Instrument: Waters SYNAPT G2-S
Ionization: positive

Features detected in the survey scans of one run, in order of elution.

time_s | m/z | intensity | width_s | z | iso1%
888 | 332.228 | 4.0e2 | 3 | - | -
888 | 451.248 | 5.9e2 | 7 | - | -
888 | 464.252 | 4.1e2 | 3 | - | -
888 | 345.711 | 3.1e2 | 2 | - | -
888 | 407.221 | 5.6e2 | 12 | 1 | 38
888 | 325.215 | 3.4e2 | 3 | - | -
888 | 297.197 | 3.3e2 | 4 | - | -
888 | 557.300 | 5.1e2 | 1 | 1 | 56
888 | 330.228 | 4.5e2 | 3 | - | -
888 | 382.255 | 3.0e2 | 3 | - | -
889 | 395.265 | 4.9e2 | 1 | - | -
889 | 473.290 | 4.3e2 | 1 | - | -
889 | 232.137 | 4.1e2 | 2 | - | -
890 | 316.193 | 3.0e2 | 3 | - | -
890 | 311.196 | 4.7e2 | 2 | - | -
890 | 246.069 | 3.9e2 | 9 | - | -
890 | 255.166 | 3.6e2 | 2 | - | -
890 | 502.294 | 3.5e2 | 4 | - | -
890 | 388.253 | 3.3e2 | 4 | - | -
890 | 435.230 | 4.0e2 | 1 | - | -
890 | 589.384 | 3.3e2 | 5 | - | -
891 | 263.077 | 4.8e2 | 16 | - | -
891 | 431.222 | 4.7e2 | 18 | - | -
891 | 388.179 | 4.2e2 | 1 | - | -
891 | 740.465 | 3.5e2 | 6 | - | -
891 | 487.281 | 3.2e2 | 3 | - | -
891 | 336.229 | 6.0e2 | 3 | - | -
891 | 332.228 | 4.4e2 | 2 | - | -
891 | 383.293 | 3.8e2 | 4 | - | -
891 | 501.286 | 3.2e2 | 2 | - | -
891 | 619.374 | 4.6e2 | 12 | - | -
891 | 413.313 | 3.7e2 | 6 | - | -
891 | 408.256 | 3.6e2 | 5 | - | -
892 | 260.668 | 6.0e2 | 5 | - | -
892 | 403.760 | 4.3e2 | 3 | - | -
892 | 502.299 | 3.8e2 | 3 | - | -
892 | 521.320 | 3.4e2 | 3 | - | -
892 | 382.254 | 3.0e2 | 5 | - | -
893 | 325.211 | 3.2e2 | 5 | - | -
893 | 435.240 | 4.8e2 | 7 | - | -
893 | 318.197 | 4.3e2 | 4 | - | -
893 | 371.203 | 3.8e2 | 3 | - | -
893 | 291.174 | 3.7e2 | 6 | - | -
894 | 275.049 | 4.0e2 | 6 | - | -
894 | 394.255 | 3.3e2 | 5 | - | -
895 | 500.294 | 4.4e2 | 10 | - | -
895 | 546.313 | 3.8e2 | 6 | - | -
895 | 295.189 | 3.1e2 | 4 | - | -
895 | 340.226 | 3.5e2 | 6 | - | -
895 | 546.295 | 3.1e2 | 6 | - | -
896 | 294.672 | 3.6e2 | 6 | - | -
896 | 374.256 | 3.9e2 | 3 | - | -
896 | 332.230 | 3.8e2 | 1 | - | -
896 | 565.333 | 5.8e2 | 11 | - | -
896 | 473.286 | 4.4e2 | 5 | - | -
896 | 371.197 | 3.6e2 | 3 | - | -
896 | 238.137 | 3.0e2 | 11 | - | -
897 | 479.277 | 4.8e2 | 8 | 1 | 29
897 | 332.226 | 4.8e2 | 2 | - | -
897 | 666.315 | 3.6e2 | 8 | 1 | 48
897 | 507.268 | 3.3e2 | 1 | - | -
898 | 591.377 | 6.0e2 | 8 | 1 | 42
898 | 338.970 | 3.0e2 | 3 | - | -
898 | 551.284 | 5.4e2 | 4 | 1 | 50
898 | 158.997 | 4.5e2 | 7 | - | -
898 | 784.487 | 3.5e2 | 4 | - | -
898 | 222.031 | 3.3e2 | 15 | - | -
898 | 297.194 | 3.2e2 | 13 | - | -
898 | 492.311 | 3.7e2 | 2 | - | -
898 | 502.290 | 3.3e2 | 3 | - | -
898 | 434.261 | 3.1e2 | 6 | - | -
898 | 500.300 | 4.1e2 | 2 | - | -
898 | 569.339 | 3.9e2 | 6 | - | -
898 | 413.310 | 3.2e2 | 2 | - | -
899 | 784.496 | 3.2e2 | 4 | - | -
899 | 501.283 | 4.2e2 | 3 | - | -
899 | 562.324 | 3.6e2 | 2 | - | -
899 | 566.328 | 4.1e2 | 2 | - | -
899 | 435.247 | 4.0e2 | 1 | - | -
899 | 464.249 | 3.7e2 | 3 | - | -
900 | 543.321 | 4.7e2 | 8 | - | -
900 | 546.316 | 3.8e2 | 2 | - | -
900 | 229.052 | 3.2e2 | 2 | - | -
900 | 479.270 | 6.0e2 | 2 | - | -
900 | 507.256 | 4.9e2 | 9 | - | -
900 | 619.365 | 4.6e2 | 2 | - | -
900 | 474.274 | 3.8e2 | 2 | - | -
900 | 629.353 | 3.0e2 | 3 | - | -
900 | 222.031 | 3.7e2 | 6 | - | -
901 | 311.195 | 3.4e2 | 4 | - | -
901 | 546.305 | 5.3e2 | 6 | - | -
901 | 489.268 | 4.3e2 | 2 | - | -
901 | 295.197 | 3.8e2 | 3 | - | -
901 | 502.295 | 3.8e2 | 5 | - | -
902 | 634.399 | 3.1e2 | 3 | - | -
902 | 303.073 | 4.0e2 | 3 | - | -
902 | 545.288 | 3.6e2 | 3 | - | -
903 | 665.305 | 3.3e2 | 2 | - | -
903 | 332.228 | 5.5e2 | 5 | - | -
903 | 465.270 | 3.2e2 | 1 | - | -
903 | 207.149 | 3.2e2 | 5 | - | -
903 | 562.321 | 3.1e2 | 1 | - | -
903 | 489.259 | 3.0e2 | 3 | - | -
903 | 549.333 | 3.7e2 | 1 | - | -
903 | 337.213 | 3.1e2 | 1 | - | -
903 | 551.280 | 5.5e2 | 5 | - | -
903 | 396.252 | 4.0e2 | 3 | - | -
904 | 621.295 | 3.2e2 | 1 | - | -
904 | 569.334 | 3.9e2 | 2 | - | -
904 | 557.299 | 3.7e2 | 3 | - | -
904 | 479.280 | 3.4e2 | 3 | - | -
904 | 435.236 | 3.3e2 | 8 | - | -
904 | 828.518 | 3.0e2 | 6 | - | -
904 | 348.190 | 3.9e2 | 3 | - | -
904 | 623.301 | 3.7e2 | 2 | 1 | 37
905 | 316.707 | 3.7e2 | 3 | - | -
905 | 302.692 | 3.3e2 | 3 | - | -
905 | 147.012 | 5.9e2 | 6 | - | -
905 | 370.168 | 4.0e2 | 7 | - | -
905 | 543.322 | 3.5e2 | 7 | - | -
905 | 435.247 | 3.2e2 | 2 | - | -
905 | 479.260 | 3.6e2 | 7 | - | -
906 | 413.312 | 4.6e2 | 7 | - | -
906 | 231.637 | 3.4e2 | 5 | - | -
906 | 332.727 | 3.4e2 | 4 | - | -
906 | 231.634 | 3.3e2 | 6 | - | -
908 | 431.220 | 5.3e2 | 3 | - | -
908 | 562.312 | 5.0e2 | 4 | - | -
908 | 222.029 | 3.7e2 | 5 | - | -
908 | 450.343 | 3.1e2 | 7 | - | -
908 | 500.297 | 5.2e2 | 5 | 1 | 29
908 | 408.257 | 3.8e2 | 12 | - | -
908 | 387.196 | 3.2e2 | 3 | - | -
908 | 291.173 | 3.2e2 | 3 | - | -
908 | 589.376 | 3.0e2 | 5 | - | -
909 | 147.012 | 6.1e2 | 5 | - | -
909 | 158.013 | 4.9e2 | 3 | - | -
909 | 431.225 | 3.8e2 | 6 | - | -
909 | 611.345 | 3.8e2 | 4 | - | -
909 | 434.260 | 5.0e2 | 4 | - | -
909 | 168.619 | 4.5e2 | 4 | - | -
909 | 348.191 | 3.8e2 | 1 | - | -
909 | 489.264 | 3.0e2 | 4 | - | -
909 | 294.670 | 4.2e2 | 7 | - | -
909 | 407.222 | 5.8e2 | 3 | - | -
910 | 402.283 | 4.5e2 | 2 | - | -
910 | 621.295 | 3.5e2 | 4 | - | -
911 | 254.667 | 3.4e2 | 4 | - | -
911 | 507.262 | 5.0e2 | 2 | - | -
911 | 666.325 | 3.3e2 | 3 | - | -
911 | 508.260 | 3.2e2 | 3 | - | -
911 | 287.685 | 3.1e2 | 4 | - | -
912 | 479.279 | 5.9e2 | 2 | - | -
912 | 273.664 | 5.9e2 | 6 | - | -
913 | 551.281 | 6.1e2 | 5 | - | -
913 | 372.756 | 3.9e2 | 5 | - | -
913 | 383.293 | 3.6e2 | 3 | - | -
913 | 418.238 | 3.3e2 | 7 | - | -
913 | 501.289 | 5.0e2 | 2 | - | -
913 | 666.316 | 3.3e2 | 9 | - | -
913 | 592.383 | 3.3e2 | 3 | - | -
913 | 474.299 | 3.1e2 | 3 | - | -
914 | 475.248 | 3.6e2 | 3 | - | -
914 | 231.636 | 3.0e2 | 4 | - | -
914 | 501.284 | 4.2e2 | 4 | - | -
914 | 479.272 | 4.2e2 | 7 | - | -
914 | 380.755 | 3.9e2 | 3 | - | -
914 | 566.329 | 4.2e2 | 3 | - | -
914 | 403.255 | 3.4e2 | 3 | - | -
914 | 403.760 | 3.2e2 | 3 | - | -
914 | 549.335 | 3.2e2 | 4 | - | -
915 | 474.304 | 3.1e2 | 3 | - | -
915 | 297.193 | 3.1e2 | 3 | - | -
916 | 294.670 | 5.4e2 | 3 | - | -
916 | 170.128 | 3.1e2 | 2 | - | -
916 | 666.318 | 3.7e2 | 4 | - | -
916 | 311.193 | 3.7e2 | 4 | - | -
917 | 635.388 | 3.4e2 | 3 | - | -
917 | 474.290 | 3.1e2 | 2 | - | -
917 | 434.258 | 5.7e2 | 11 | - | -
917 | 330.228 | 3.2e2 | 4 | - | -
917 | 326.142 | 3.3e2 | 9 | - | -
917 | 403.255 | 3.1e2 | 2 | - | -
917 | 531.319 | 3.0e2 | 6 | - | -
917 | 545.286 | 3.1e2 | 2 | - | -
918 | 434.234 | 5.3e2 | 1 | - | -
918 | 380.754 | 4.0e2 | 3 | - | -
918 | 382.252 | 3.4e2 | 7 | - | -
918 | 566.342 | 4.3e2 | 6 | - | -
918 | 403.761 | 3.7e2 | 1 | - | -
918 | 473.287 | 5.1e2 | 4 | - | -
918 | 592.382 | 4.6e2 | 11 | - | -
918 | 388.255 | 3.9e2 | 2 | - | -
919 | 619.376 | 5.9e2 | 8 | - | -
919 | 222.031 | 4.6e2 | 17 | - | -
919 | 318.205 | 3.7e2 | 1 | - | -
919 | 222.036 | 3.5e2 | 1 | - | -
919 | 171.150 | 3.3e2 | 3 | - | -
920 | 395.258 | 5.3e2 | 4 | - | -
920 | 237.636 | 3.0e2 | 5 | - | -
